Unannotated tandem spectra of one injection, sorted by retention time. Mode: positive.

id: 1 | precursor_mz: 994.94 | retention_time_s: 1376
mass/charge        Int.
     311.38           7
     321.25           5
     327.32           6
     331.15           5
     365.33           5
     367.06           5
     387.36           8
     429.48          13
     445.60           4
     449.29          62
     450.38           4
     515.72          12
     531.12           6
     547.63           9
     553.78           4
     565.58           6
     579.18           8
     595.58          12
     603.80          11
     621.61          34
     639.68          75
     657.56          70
     659.63          10
     713.59          79
     731.78           4
     909.21          17
     909.86          48
     927.73         100

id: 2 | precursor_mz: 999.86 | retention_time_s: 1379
mass/charge        Int.
     729.56           6
     753.64           3
     949.90           3
     955.86          14
     957.03           8
     981.87         100
     982.98          41

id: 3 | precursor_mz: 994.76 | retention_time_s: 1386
mass/charge        Int.
     389.30          13
     411.48           5
     429.61           6
     431.26           4
     443.21           4
     445.24           4
     449.32          40
     473.27           5
     479.39           5
     515.50           4
     533.40          10
     577.55           5
     585.62           6
     595.61           7
     603.67          15
     613.57           4
     621.64          45
     639.66         100
     657.60          97
     659.90           4
     671.32           4
     713.63          48
     891.80           8
     909.76          55
     927.10           9
     927.76          91
     945.73          20
     978.15           6

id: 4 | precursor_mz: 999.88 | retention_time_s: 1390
mass/charge        Int.
     729.63           9
     949.75           5
     950.75           4
     955.91          19
     956.97          10
     968.08           4
     981.87         100
     982.88          39

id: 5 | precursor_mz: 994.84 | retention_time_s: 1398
mass/charge        Int.
     329.33           5
     331.18           4
     429.47           4
     443.45           5
     449.47          58
     473.07           3
     481.01           8
     481.72           3
     495.86           6
     497.53           4
     549.12           3
     603.51           3
     621.47          29
     639.71          79
     655.59           4
     657.46         100
     671.53           7
     713.64          33
     909.76          51
     927.63          75
     941.35           6
     945.75          17

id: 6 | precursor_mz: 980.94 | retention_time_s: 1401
mass/charge        Int.
     281.16           4
     356.11           6
     387.46           6
     389.27           4
     391.34           7
     405.19           7
     429.29           8
     431.47           7
     443.51           7
     449.43          67
     451.44           8
     469.40           6
     497.45           6
     511.52           5
     515.35           6
     531.35          14
     603.91           5
     613.46          10
     621.66          36
     639.58          75
     645.12           9
     653.44           5
     657.64         100
     689.61           5
     699.73          46
     711.49           9
     895.67          94
     913.83          97

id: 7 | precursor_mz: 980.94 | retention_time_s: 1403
mass/charge        Int.
     309.19           7
     331.21           7
     345.37           7
     347.46           6
     359.15           7
     365.13           8
     387.37           7
     389.23           7
     395.45           6
     405.42          16
     429.49          12
     443.55          15
     449.39          32
     515.38           8
     559.40           6
     577.72           6
     595.69           6
     603.74          11
     621.76          31
     639.65          67
     653.44           6
     657.63          69
     689.40          18
     699.72          44
     895.73          23
     913.21          19
     913.91         100
     931.83           7

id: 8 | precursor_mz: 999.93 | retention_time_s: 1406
mass/charge        Int.
     729.72           6
     938.84           3
     955.94          14
     956.77           6
     981.84         100
     982.95          44

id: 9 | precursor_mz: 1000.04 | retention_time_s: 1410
mass/charge        Int.
     729.68          10
     730.72           6
     937.91           4
     949.98           5
     955.83          22
     956.90          11
     967.78           4
     981.89         100
     982.85          67

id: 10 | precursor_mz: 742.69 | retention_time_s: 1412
mass/charge        Int.
     449.35          24
     461.44          20
     621.77           4
     639.55           9
     657.54         100
     658.50           4
     675.40          49
     693.51           4

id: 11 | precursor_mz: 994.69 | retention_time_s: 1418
mass/charge        Int.
     331.36           4
     371.47           3
     389.39           4
     413.46           4
     425.22           3
     429.46           6
     443.41          11
     449.44          43
     495.22           4
     497.59           3
     515.39           6
     533.38           3
     577.53           5
     595.46           5
     603.72           4
     621.70          43
     639.59          57
     657.63         100
     671.55           4
     713.58          36
     909.69          42
     927.72          83
     945.77           4

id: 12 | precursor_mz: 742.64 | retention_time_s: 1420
mass/charge        Int.
     449.39          26
     461.39          21
     621.63           5
     639.60          17
     657.57         100
     675.50          61

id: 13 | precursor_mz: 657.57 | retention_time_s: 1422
mass/charge        Int.
     223.07           4
     265.21           9
     305.58           6
     309.40           4
     319.21           6
     387.42          10
     389.50           8
     405.24           7
     429.51           4
     449.43          11
     451.37           6
     455.15           4
     469.54          16
     471.61           4
     479.36           5
     487.61          11
     497.42          10
     515.53           5
     549.52           5
     557.48           5
     565.62          12
     577.71          10
     595.31          13
     603.67           7
     613.69           7
     621.50          59
     639.10          11
     639.72         100

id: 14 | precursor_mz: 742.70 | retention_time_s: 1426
mass/charge        Int.
     407.33           3
     429.41           3
     449.42          25
     461.48          13
     621.57           4
     639.60          18
     657.53         100
     658.67           4
     675.51          53
     693.55           3

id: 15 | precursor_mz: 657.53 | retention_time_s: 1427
mass/charge        Int.
     257.36           3
     265.15           4
     289.07           4
     313.39           5
     331.28           3
     343.18           3
     345.20           8
     371.26           3
     387.41           8
     389.21           4
     403.77           5
     415.45           4
     425.35           7
     429.37           6
     443.27          10
     449.41          14
     453.45           8
     469.39           7
     479.52           8
     497.56          17
     559.70           5
     565.65           5
     577.65           6
     595.64          10
     603.56           8
     613.62           6
     621.54          33
     639.56         100

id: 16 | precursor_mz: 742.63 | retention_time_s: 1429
mass/charge        Int.
     407.33           3
     429.42           3
     449.41          28
     461.36          15
     531.13           3
     621.55           5
     639.57          14
     657.60         100
     675.59          70
     693.63           4

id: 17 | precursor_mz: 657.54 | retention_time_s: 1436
mass/charge        Int.
     191.27           4
     221.09           4
     235.36           3
     237.51           3
     241.37           3
     249.15           4
     251.33           6
     273.59           6
     285.39           7
     319.15           4
     331.42           6
     389.37           3
     411.53           3
     425.45           7
     429.39           3
     431.36           5
     443.55           6
     449.40          19
     451.63           4
     469.49           5
     491.47           4
     531.21           4
     533.75           3
     577.59           3
     595.65           6
     603.25           4
     621.64          24
     639.58         100

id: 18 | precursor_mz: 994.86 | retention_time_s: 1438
mass/charge        Int.
     331.28           3
     389.36           3
     425.50           4
     429.41           7
     431.38           5
     443.42           9
     449.35          54
     469.43           4
     481.28           4
     497.45           3
     513.39           6
     515.37           5
     531.36           9
     577.51           5
     595.60           5
     601.50           3
     603.56           8
     621.62          40
     639.52          84
     657.56         100
     671.59           4
     713.68          49
     731.60           4
     891.66           4
     909.77          68
     927.72          99
     945.68          11

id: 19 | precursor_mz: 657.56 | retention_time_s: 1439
mass/charge        Int.
     194.88           4
     196.99           4
     249.07           5
     297.09           3
     313.15           8
     371.37          10
     389.28           6
     411.39           3
     423.33           5
     425.47          16
     429.44           6
     443.59          21
     449.28          16
     451.39           6
     469.37          10
     473.43           8
     487.33           4
     529.53           3
     531.64           3
     545.62           3
     547.43           7
     577.49           3
     613.50           6
     621.44          32
     639.55         100

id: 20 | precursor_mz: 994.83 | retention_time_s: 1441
mass/charge        Int.
     331.23           4
     405.42           3
     425.41           3
     429.33           8
     431.43           5
     443.38           6
     449.39          47
     497.42           3
     513.44           5
     515.47           7
     531.37           6
     577.57           3
     595.62           8
     601.48           3
     603.57           5
     621.58          35
     639.60          81
     657.50         100
     671.54           4
     713.64          41
     731.66           4
     891.76           4
     909.70          61
     927.10           6
     927.78          78
     945.72           8

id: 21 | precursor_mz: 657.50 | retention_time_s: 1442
mass/charge        Int.
     237.21           4
     279.40           3
     305.12           3
     361.43           5
     373.59           5
     387.62           5
     389.36           8
     427.40           7
     429.34          13
     431.33           3
     443.42          12
     444.63           4
     449.40          18
     451.42           4
     469.57           3
     487.48           7
     501.47           4
     513.58           3
     515.46           4
     531.22           7
     555.73           4
     595.74           3
     603.57           9
     613.65          16
     621.66          19
     639.61         100

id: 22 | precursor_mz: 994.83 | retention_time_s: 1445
mass/charge        Int.
     331.32           5
     387.40           4
     389.34           6
     425.37           4
     429.40           7
     431.41           7
     443.45           8
     449.33          48
     497.42           4
     513.50           4
     515.39           8
     531.42           6
     577.66           3
     595.64           3
     601.31           4
     603.60           6
     621.55          42
     639.51          93
     657.55          99
     671.58           6
     689.59           3
     713.59          51
     731.64           3
     891.66           4
     909.77          68
     927.75         100
     945.81           7

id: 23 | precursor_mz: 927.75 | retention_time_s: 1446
mass/charge        Int.
     425.45           7
     469.34           5
     497.34           6
     515.57           4
     621.55          21
     639.63          24
     653.69           3
     657.50           8
     713.57          42
     909.71         100

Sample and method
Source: Celastrus orbiculatus
Instrument: Thermo LTQ
Title: 20200424 Celastrace orbiculatus CBNU
Accession: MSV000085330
